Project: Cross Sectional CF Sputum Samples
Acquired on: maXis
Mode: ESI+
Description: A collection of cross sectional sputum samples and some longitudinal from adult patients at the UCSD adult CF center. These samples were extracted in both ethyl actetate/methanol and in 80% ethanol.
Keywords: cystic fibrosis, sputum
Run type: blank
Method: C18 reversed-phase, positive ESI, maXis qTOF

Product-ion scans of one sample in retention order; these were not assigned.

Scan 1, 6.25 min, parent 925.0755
mass/charge|INTENSITY
135.0060|90
190.0496|54
218.9596|52
428.2358|62
568.7721|56
573.2991|52
581.0215|52
649.7260|51
789.9945|72
855.0248|53
897.6093|51
922.0092|999
922.1733|62
923.0089|337

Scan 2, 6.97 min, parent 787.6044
mass/charge|INTENSITY
86.1004|162
184.0737|999
260.2078|118
260.9426|111
281.9722|142
325.1772|116
341.3071|125
351.1862|116
378.0642|118
420.0602|138
585.2314|111
605.5439|494
606.5481|192
757.5411|114

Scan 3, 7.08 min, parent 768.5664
mass/charge|INTENSITY
136.0786|124
184.0723|999
199.1531|111
267.2746|116
270.0735|116
280.2659|111
282.2796|134
326.9506|161
416.9737|111
418.9041|114
484.8755|120
508.8190|116
536.9126|126
637.9499|114

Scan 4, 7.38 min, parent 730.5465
mass/charge|INTENSITY
111.0881|127
127.1514|110
135.0024|118
172.0380|109
184.0730|999
185.0783|109
193.1921|136
233.1639|105
244.8848|107
323.1622|132
337.2678|107
339.2861|320
392.3000|142
589.5599|109

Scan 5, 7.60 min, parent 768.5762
mass/charge|INTENSITY
138.0544|126
144.0651|133
149.0562|184
176.0319|141
182.0135|135
184.0730|999
185.0756|208
202.9949|128
241.1011|130
337.1116|135
427.8696|130
506.3374|163
709.6070|148
768.5743|197

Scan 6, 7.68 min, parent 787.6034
mass/charge|INTENSITY
119.9881|60
168.0384|62
184.0736|999
185.0745|189
194.9978|63
208.0133|68
260.9555|67
285.2699|63
341.2989|87
603.5381|69
604.5399|66
605.5511|282
606.5636|115
787.6013|130

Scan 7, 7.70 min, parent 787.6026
mass/charge|INTENSITY
53.0537|52
67.9969|52
86.1002|44
87.0602|44
88.0479|53
129.8986|44
184.0738|999
185.0758|99
340.3009|44
355.2997|46
366.1371|51
603.5302|98
605.5480|216
606.5527|169

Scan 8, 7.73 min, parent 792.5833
mass/charge|INTENSITY
135.0047|195
135.1110|135
138.0567|206
184.0747|999
186.0723|127
352.2818|152
371.1542|129
423.3260|156
585.8616|127
590.5720|125
605.5484|669
606.5509|413
606.6119|145
607.5572|166

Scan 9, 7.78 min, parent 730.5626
mass/charge|INTENSITY
109.1004|82
134.0195|85
136.0021|78
184.0728|999
185.0775|86
223.9532|82
337.2720|113
338.2849|75
339.2885|226
340.2985|72
392.2906|79
411.0400|89
444.8532|73
545.5051|83

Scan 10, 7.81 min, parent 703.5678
mass/charge|INTENSITY
51.9977|103
99.0843|103
168.0644|180
184.0736|999
226.9501|102
282.3366|108
337.2658|148
339.2862|201
347.9458|113
364.2711|218
438.3869|142
561.5317|137
622.9121|102
649.0496|112

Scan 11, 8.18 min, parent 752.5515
mass/charge|INTENSITY
146.9797|256
179.0301|174
184.0734|999
184.1087|145
185.0772|232
186.0759|237
256.0811|152
359.2599|152
387.2934|181
514.4612|267
577.5077|176
590.9388|160
612.5501|279
638.4433|270

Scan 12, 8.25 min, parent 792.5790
mass/charge|INTENSITY
86.0984|106
184.0742|999
198.9680|97
339.2853|121
341.2943|135
502.3289|103
603.5345|305
604.5386|110
605.5476|903
606.5526|627
607.5521|141
733.4992|112
735.5121|132
792.5849|105

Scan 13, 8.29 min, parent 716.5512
mass/charge|INTENSITY
81.0666|98
87.0287|110
97.0683|95
124.9980|100
135.0034|95
146.9691|100
159.0275|118
170.0621|105
184.0728|999
184.1052|101
185.0745|188
223.0199|105
338.7807|101
577.5183|157

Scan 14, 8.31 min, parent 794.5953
mass/charge|INTENSITY
135.1156|117
146.9812|160
184.0720|999
185.0767|138
195.0005|158
198.9819|124
207.9933|114
265.2567|110
299.1227|112
339.2822|160
352.2799|156
605.5425|180
606.5555|303
737.5620|152

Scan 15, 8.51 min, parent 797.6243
mass/charge|INTENSITY
86.0966|82
124.9976|75
125.8346|82
146.9817|77
184.0735|999
185.0792|84
186.0750|134
337.2671|84
428.0427|85
458.0521|79
589.5099|81
605.5522|73
668.4724|73
794.5909|115

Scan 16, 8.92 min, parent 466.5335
mass/charge|INTENSITY
133.0830|65
172.0955|65
181.0816|69
214.2523|82
242.2843|140
246.9985|71
315.0659|65
323.1837|70
375.0747|67
389.3370|66
409.2002|85
425.2177|73
462.5002|69
466.5358|999

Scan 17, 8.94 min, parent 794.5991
mass/charge|INTENSITY
83.0854|69
146.9805|149
184.0726|999
195.0013|116
603.5371|77
604.5438|77
605.5488|145
606.5550|152
607.5577|102
725.5613|67
734.5258|90
737.5374|79
792.5908|99
794.6013|88

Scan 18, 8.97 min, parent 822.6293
mass/charge|INTENSITY
98.9854|106
116.0729|105
178.1670|96
184.0742|999
185.0776|93
223.2369|98
359.9842|81
366.1507|88
404.9490|88
518.8000|82
537.4289|81
647.4751|96
715.5034|86
756.5672|162

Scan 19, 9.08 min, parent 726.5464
mass/charge|INTENSITY
87.0417|200
146.9812|312
184.0723|753
279.2750|188
307.2961|246
330.2766|209
337.2759|999
339.2857|321
361.2805|225
392.2828|232
436.7854|186
543.4872|186
664.4542|191
666.4759|232

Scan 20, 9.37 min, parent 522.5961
mass/charge|INTENSITY
135.0012|96
148.0072|54
148.0895|46
184.0711|38
207.1282|61
233.0183|44
269.2933|44
271.3205|44
300.2791|38
311.2946|52
379.3874|45
404.3010|47
466.2270|51
522.5936|999

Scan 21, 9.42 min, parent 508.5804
mass/charge|INTENSITY
47.0130|103
135.0041|111
161.0974|94
184.8925|71
193.1094|79
223.0825|97
238.0584|76
244.9534|71
270.3122|128
283.1755|94
293.0957|71
419.1891|89
447.3810|92
508.5812|999

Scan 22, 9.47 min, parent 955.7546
mass/charge|INTENSITY
113.1361|121
233.0334|131
247.9867|121
262.2352|121
337.2812|171
494.7434|125
599.4922|202
622.8568|148
655.5525|121
657.5054|123
880.7353|150
920.9993|115
951.5087|121
955.7593|999

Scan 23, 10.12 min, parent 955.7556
mass/charge|INTENSITY
87.0491|130
95.0867|123
184.0658|144
251.1051|141
261.2254|144
362.9206|176
407.2964|160
499.2950|127
601.5065|139
658.5050|165
719.4434|165
806.5733|127
881.8255|127
955.7530|999

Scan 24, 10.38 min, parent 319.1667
mass/charge|INTENSITY
107.0648|169
148.0074|146
184.8840|179
213.1159|166
214.1158|136
220.1410|136
237.1135|266
238.1085|128
240.1302|120
264.1220|113
266.1515|113
278.1298|136
303.1176|113
319.1641|999

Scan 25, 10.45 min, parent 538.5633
mass/charge|INTENSITY
135.0036|124
136.0209|137
166.1527|124
176.0614|147
184.8815|128
208.8892|122
266.8625|124
281.2939|267
282.2827|999
299.3056|220
310.3105|164
408.4695|117
443.1827|147
536.6105|446

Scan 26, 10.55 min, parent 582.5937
mass/charge|INTENSITY
123.0736|117
145.9371|160
157.0882|147
176.0795|129
178.0104|115
184.8953|125
218.9097|172
263.9543|115
281.2933|264
282.2795|999
299.3045|434
420.1744|135
520.5353|145
537.5670|131

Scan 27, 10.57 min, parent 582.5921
mass/charge|INTENSITY
85.0999|93
135.0027|102
207.1659|90
213.9792|92
281.2946|163
282.2764|999
282.3211|144
283.2829|270
299.3009|354
300.3020|110
307.1667|98
416.8850|90
437.3014|90
538.5347|98

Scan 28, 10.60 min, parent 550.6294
mass/charge|INTENSITY
137.0289|106
155.9643|138
216.9234|213
226.9443|101
233.0285|162
254.2832|203
265.2218|105
282.3247|96
313.2906|98
354.0313|100
398.1140|122
508.5460|110
540.8175|108
550.6248|999

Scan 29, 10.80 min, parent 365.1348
mass/charge|INTENSITY
90.9762|591
92.9779|816
104.0138|999
158.9612|703
162.0525|859
162.9978|886
184.8974|661
184.9758|633
207.0941|619
226.9589|718
238.0000|605
281.1519|802
325.1380|830
349.1739|577

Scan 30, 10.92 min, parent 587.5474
mass/charge|INTENSITY
134.8847|81
136.0879|67
158.9646|86
216.9260|100
248.9739|69
270.9793|80
272.9626|64
301.0720|68
319.3784|63
354.9328|63
359.2188|86
368.9607|63
585.4771|109
587.5460|999

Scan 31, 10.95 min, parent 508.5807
mass/charge|INTENSITY
110.0721|111
147.0149|133
184.8854|286
195.9761|106
217.0869|103
254.0684|113
270.3356|106
282.2794|113
283.1753|100
290.0033|121
374.9438|100
504.7420|100
505.5239|111
508.5803|999

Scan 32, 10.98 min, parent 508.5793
mass/charge|INTENSITY
100.1098|81
106.0653|95
166.0241|80
216.9199|100
235.9464|97
255.9190|100
256.2701|112
270.3153|84
271.3162|89
284.2939|114
371.1578|88
505.4343|91
505.5175|89
508.5780|999

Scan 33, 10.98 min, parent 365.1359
mass/charge|INTENSITY
90.9746|843
135.0924|983
159.1728|937
162.0473|702
184.8891|827
193.9969|718
199.0940|671
240.1452|593
254.1412|999
255.0103|874
263.1113|671
306.1380|702
363.2839|702
363.3408|718

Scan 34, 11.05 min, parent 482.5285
mass/charge|INTENSITY
134.0134|167
134.0916|160
135.0094|160
142.9364|141
146.9137|155
147.0221|167
194.1936|148
215.2194|138
242.2849|141
254.2491|143
254.2812|145
255.0040|150
480.5097|999
482.5286|359

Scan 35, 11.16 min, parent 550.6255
mass/charge|INTENSITY
89.0578|130
147.0289|152
150.0915|128
169.0909|125
219.0972|164
234.0504|166
254.2871|379
270.3079|139
338.3847|132
415.4555|130
464.5141|134
490.5238|139
547.3527|128
550.6258|999

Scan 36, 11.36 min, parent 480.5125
mass/charge|INTENSITY
85.1052|118
162.0499|102
162.1030|117
176.0752|114
210.0538|99
216.9233|263
218.9139|105
226.9529|104
283.1664|100
298.0132|112
337.1091|114
338.1061|104
464.5200|143
480.5140|999

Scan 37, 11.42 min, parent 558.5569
mass/charge|INTENSITY
133.0878|128
158.9626|197
216.9250|245
226.9515|389
232.1425|134
233.0285|217
270.9828|134
276.0292|126
284.9917|136
360.2222|142
374.8289|148
384.0135|136
524.2572|150
558.5588|999

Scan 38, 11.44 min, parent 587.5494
mass/charge|INTENSITY
124.0395|122
125.0822|152
158.9686|205
176.0628|125
200.9529|133
216.9163|154
226.9549|220
254.0626|146
388.9691|152
393.1912|131
399.8810|158
403.9380|131
403.9700|120
587.5447|999

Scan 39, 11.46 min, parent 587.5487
mass/charge|INTENSITY
82.9461|103
156.0684|110
158.9609|191
178.1326|108
216.9286|164
221.1745|112
268.9381|123
270.9958|105
277.0671|105
286.9817|119
322.0414|105
371.2274|110
472.1351|103
587.5468|999

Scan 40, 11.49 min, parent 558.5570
mass/charge|INTENSITY
87.0456|382
133.0856|434
135.0046|571
158.9636|691
162.0503|411
176.0700|428
190.0117|405
195.9655|388
216.9186|902
226.9522|697
321.9063|405
402.4135|382
554.8457|388
558.5615|999

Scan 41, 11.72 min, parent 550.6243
mass/charge|INTENSITY
82.9457|203
162.9947|380
216.9191|308
234.9819|135
254.0739|155
268.2918|135
270.2719|140
282.3152|194
295.8953|166
313.0181|140
410.4302|135
494.5826|151
548.5206|137
550.6240|999

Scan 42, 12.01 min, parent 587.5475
mass/charge|INTENSITY
122.0306|122
126.0890|120
158.9724|153
162.0525|225
176.0673|118
177.0648|145
226.9525|281
256.9060|112
285.0015|126
357.1985|118
457.4567|128
540.9138|126
573.5756|149
587.5463|999

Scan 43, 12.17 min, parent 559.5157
mass/charge|INTENSITY
82.9494|142
90.9760|201
134.0154|240
134.9999|149
148.0094|149
158.9641|187
206.0280|152
208.8912|152
326.8781|138
356.9723|147
421.9970|166
436.2281|145
556.5304|163
559.5157|999

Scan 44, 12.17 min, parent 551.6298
mass/charge|INTENSITY
87.9761|228
134.0170|303
135.0022|278
226.2552|613
226.9435|526
254.2823|617
271.3126|348
281.2979|319
282.2920|290
282.3144|381
371.2379|282
466.4580|253
508.5388|999
551.6334|796

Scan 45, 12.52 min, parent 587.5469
mass/charge|INTENSITY
80.9449|98
90.9741|107
104.0112|92
162.9924|96
163.9990|99
171.9909|93
176.0642|129
212.9910|120
216.9207|174
226.9525|145
299.1224|101
382.8486|118
469.3521|95
587.5483|999

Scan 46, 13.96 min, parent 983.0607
mass/charge|INTENSITY
80.9449|127
132.9982|117
134.9977|140
152.0587|129
168.0435|144
285.1825|136
602.6376|129
719.7201|125
793.8359|102
876.7495|102
922.0060|999
923.0110|462
924.0195|280
943.9987|168
